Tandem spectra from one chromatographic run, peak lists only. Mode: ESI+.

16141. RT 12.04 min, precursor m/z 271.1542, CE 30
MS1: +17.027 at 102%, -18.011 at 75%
1) 50.6170;90
2) 92.5751;87
3) 130.7688;100

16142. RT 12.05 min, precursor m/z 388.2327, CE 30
1) 58.2174;94
2) 101.0713;100
3) 118.8781;88
4) 133.0884;93

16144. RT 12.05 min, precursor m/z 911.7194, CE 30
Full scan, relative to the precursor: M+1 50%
1) 121.8377;56
2) 127.9676;45
3) 184.0721;100
4) 426.6705;51
5) 717.3464;63

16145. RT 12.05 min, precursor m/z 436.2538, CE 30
1) 112.1173;87
2) 122.8348;90
3) 151.9348;93
4) 175.1695;100
5) 208.9747;94
6) 217.1069;88
7) 292.7546;94

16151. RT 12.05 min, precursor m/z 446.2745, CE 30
1) 81.3522;94
2) 93.3119;79
3) 103.9491;77
4) 152.1471;100
5) 231.8803;95

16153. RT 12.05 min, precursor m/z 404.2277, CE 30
1) 87.6573;81
2) 90.0410;77
3) 147.2128;99
4) 148.8254;87
5) 248.6843;100

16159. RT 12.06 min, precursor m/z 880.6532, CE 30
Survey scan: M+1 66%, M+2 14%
1) 184.0731;100
2) 822.5967;8

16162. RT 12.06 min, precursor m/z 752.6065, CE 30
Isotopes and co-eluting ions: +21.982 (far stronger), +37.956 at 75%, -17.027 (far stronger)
1) 184.0521;4
2) 184.0730;100

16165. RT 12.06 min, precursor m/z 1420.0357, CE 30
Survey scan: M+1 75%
1) 263.2380;10
2) 537.4844;62
3) 538.5016;6
4) 563.5052;34
5) 575.5044;41
6) 601.5170;100
7) 602.5221;13

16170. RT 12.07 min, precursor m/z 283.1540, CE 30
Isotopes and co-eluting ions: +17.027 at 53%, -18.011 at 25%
1) 77.9852;100
2) 80.4010;80
3) 84.2341;88
4) 161.2547;81
5) 238.1558;94

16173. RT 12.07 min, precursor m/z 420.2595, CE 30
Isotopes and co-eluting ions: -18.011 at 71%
1) 74.7272;93
2) 277.0239;100

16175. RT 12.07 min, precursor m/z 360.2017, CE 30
1) 69.9076;100
2) 178.8700;100
3) 190.2465;86
4) 299.8032;99

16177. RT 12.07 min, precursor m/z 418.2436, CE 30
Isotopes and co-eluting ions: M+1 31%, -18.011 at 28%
1) 70.5078;93
2) 136.6204;83
3) 320.3957;79
4) 332.7159;100

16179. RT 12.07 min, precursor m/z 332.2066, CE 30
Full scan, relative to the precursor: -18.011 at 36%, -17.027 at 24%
1) 53.5135;100
2) 53.8687;100
3) 62.4178;92
4) 101.2473;91
5) 201.9764;98

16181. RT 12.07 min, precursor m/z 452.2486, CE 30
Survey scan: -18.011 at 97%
1) 53.4749;100
2) 70.1018;96
3) 77.7133;89
4) 83.0597;94
5) 112.5045;87
6) 119.4234;88

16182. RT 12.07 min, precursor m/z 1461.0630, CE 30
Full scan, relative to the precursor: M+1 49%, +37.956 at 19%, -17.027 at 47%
1) 184.0749;36
2) 575.4971;44
3) 576.5042;90
4) 577.5080;95
5) 601.5175;62
6) 602.5249;100
7) 603.5246;68
8) 1218.9307;31

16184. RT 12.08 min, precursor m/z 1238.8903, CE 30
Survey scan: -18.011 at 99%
1) 184.0550;49
2) 184.0732;100
3) 793.1303;49

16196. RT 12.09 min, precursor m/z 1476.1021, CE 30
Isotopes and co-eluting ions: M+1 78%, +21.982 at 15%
1) 184.0730;100
2) 185.0776;6
3) 773.5930;4

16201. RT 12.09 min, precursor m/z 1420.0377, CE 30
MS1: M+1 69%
1) 150.1388;25
2) 537.4860;55
3) 538.4918;77
4) 576.5003;46
5) 601.5198;56
6) 602.5247;100

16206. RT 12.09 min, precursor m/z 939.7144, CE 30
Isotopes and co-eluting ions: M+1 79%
1) 140.5706;8
2) 170.9980;6
3) 184.0729;100
4) 271.6122;6

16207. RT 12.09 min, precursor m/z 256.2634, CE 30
1) 115.0903;23
2) 256.2636;100

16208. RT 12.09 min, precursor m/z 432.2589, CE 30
1) 65.8922;97
2) 211.0830;90
3) 349.7273;100
4) 361.9922;93

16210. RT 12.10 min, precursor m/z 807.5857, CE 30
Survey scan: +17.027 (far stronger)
1) 86.0962;4
2) 184.0731;100
3) 185.0768;4

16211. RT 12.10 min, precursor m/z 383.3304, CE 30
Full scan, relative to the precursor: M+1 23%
1) 95.1009;23
2) 121.1166;22
3) 261.9618;21
4) 383.3297;100

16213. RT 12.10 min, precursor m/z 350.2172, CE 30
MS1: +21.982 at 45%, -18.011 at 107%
1) 54.5929;88
2) 57.4990;84
3) 71.3409;94
4) 92.5827;92
5) 120.3849;100
6) 176.3867;85

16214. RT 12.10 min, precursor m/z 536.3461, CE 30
1) 61.9011;100
2) 133.1370;90
3) 152.0524;82
4) 446.7002;89

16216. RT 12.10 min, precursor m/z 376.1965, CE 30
1) 55.7673;100

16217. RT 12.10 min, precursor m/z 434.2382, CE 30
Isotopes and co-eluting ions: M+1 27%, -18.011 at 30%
1) 59.1244;100
2) 134.9916;88
3) 178.9997;88
4) 245.5951;86
5) 270.0984;87

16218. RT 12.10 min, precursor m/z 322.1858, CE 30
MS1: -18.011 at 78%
1) 52.8624;100
2) 72.4512;81
3) 317.4114;100

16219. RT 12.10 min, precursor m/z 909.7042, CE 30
1) 122.5924;43
2) 184.0734;100
3) 402.0870;46
4) 476.6800;45

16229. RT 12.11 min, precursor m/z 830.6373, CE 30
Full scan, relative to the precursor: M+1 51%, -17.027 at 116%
1) 184.0731;100
2) 772.5858;9

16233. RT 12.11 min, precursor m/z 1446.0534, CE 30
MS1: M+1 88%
1) 411.9374;10
2) 459.5509;9
3) 563.5043;64
4) 564.5094;69
5) 565.5134;35
6) 601.5202;69
7) 602.5228;100
8) 603.5255;35
9) 1125.0460;12

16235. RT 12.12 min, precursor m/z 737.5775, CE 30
1) 129.9038;3
2) 164.0074;4
3) 184.0731;100
4) 185.0766;34
5) 186.0775;25
6) 737.5765;5

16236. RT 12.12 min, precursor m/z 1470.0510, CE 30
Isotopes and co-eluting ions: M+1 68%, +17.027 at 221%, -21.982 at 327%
1) 184.0729;100
2) 185.0762;12
3) 353.1490;7
4) 572.6545;8
5) 587.5024;10
6) 735.5726;9
7) 906.6847;8
8) 1011.8535;7
9) 1080.3777;8

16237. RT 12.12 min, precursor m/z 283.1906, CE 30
1) 62.8702;86
2) 82.7451;100
3) 103.9605;83
4) 166.1983;94

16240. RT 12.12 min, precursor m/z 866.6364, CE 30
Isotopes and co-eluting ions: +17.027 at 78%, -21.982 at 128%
1) 184.0733;100
2) 199.5281;29
3) 221.5007;27
4) 384.5911;30
5) 699.8563;30

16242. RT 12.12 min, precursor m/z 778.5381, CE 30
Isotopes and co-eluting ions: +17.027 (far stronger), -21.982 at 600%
1) 166.7262;45
2) 174.4065;43
3) 184.0728;100
4) 517.8807;50

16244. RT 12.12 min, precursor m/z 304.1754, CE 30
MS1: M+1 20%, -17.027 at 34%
1) 86.1081;85
2) 90.0181;100
3) 166.9855;92
4) 198.0982;98

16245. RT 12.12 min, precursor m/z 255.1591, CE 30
1) 51.8541;93
2) 52.7659;78
3) 53.6721;87
4) 54.4523;81
5) 87.8886;83
6) 109.1014;96
7) 123.6883;97
8) 144.4127;94
9) 158.7532;100

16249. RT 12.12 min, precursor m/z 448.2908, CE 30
1) 71.0410;71
2) 88.1120;100
3) 142.0545;72
4) 192.0545;74

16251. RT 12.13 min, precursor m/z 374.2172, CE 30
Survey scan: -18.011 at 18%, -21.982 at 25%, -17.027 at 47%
1) 99.7066;91
2) 134.8006;100
3) 184.5708;87

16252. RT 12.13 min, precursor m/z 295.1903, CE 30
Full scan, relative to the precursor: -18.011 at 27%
1) 62.3327;96
2) 163.6487;95
3) 270.4382;100
4) 278.9419;99

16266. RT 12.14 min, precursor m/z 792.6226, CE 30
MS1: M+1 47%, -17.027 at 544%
1) 184.0730;100
2) 522.4484;5
3) 651.5316;9
4) 734.5688;6

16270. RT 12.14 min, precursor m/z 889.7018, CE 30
1) 136.5639;5
2) 170.2892;5
3) 172.1449;6
4) 184.0731;100
5) 186.3441;5
6) 772.5665;5

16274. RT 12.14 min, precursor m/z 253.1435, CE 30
1) 63.3044;81
2) 85.5533;100
3) 105.2281;82
4) 106.2687;88
5) 145.7336;81

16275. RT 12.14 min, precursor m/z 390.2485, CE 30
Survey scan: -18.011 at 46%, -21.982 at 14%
1) 86.6582;18
2) 149.0231;100
3) 252.5166;19

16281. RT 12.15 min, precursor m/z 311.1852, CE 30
1) 52.9560;92
2) 62.3728;88
3) 107.8924;91
4) 172.2565;87
5) 177.5068;100
6) 309.6657;76

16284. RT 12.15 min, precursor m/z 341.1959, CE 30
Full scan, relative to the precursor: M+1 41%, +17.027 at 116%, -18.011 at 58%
1) 60.9793;81
2) 62.9991;83
3) 69.9573;100
4) 339.2669;90

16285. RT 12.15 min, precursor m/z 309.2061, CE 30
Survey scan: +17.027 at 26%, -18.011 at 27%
1) 71.5208;92
2) 82.2665;100
3) 100.6966;96
4) 230.8317;88
5) 244.9944;97

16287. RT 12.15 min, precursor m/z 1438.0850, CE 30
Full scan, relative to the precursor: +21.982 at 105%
1) 150.4474;7
2) 184.0732;100
3) 342.3030;7
4) 735.5648;9

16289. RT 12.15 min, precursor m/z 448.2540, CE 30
1) 88.1119;100
2) 115.0742;41
3) 202.1210;32
4) 249.1702;43

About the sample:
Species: Caenorhabditis elegans
Instrument: Thermo Orbitrap ID-X Tribrid
This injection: medium: NGM plates with OP50, 51 mM NaCl; material: whole worms (day 1 adults); time: day 1 adult; genotype: wild type; method: positive mode lipidomics, C18; sample source: C.Elegans tissue
Project: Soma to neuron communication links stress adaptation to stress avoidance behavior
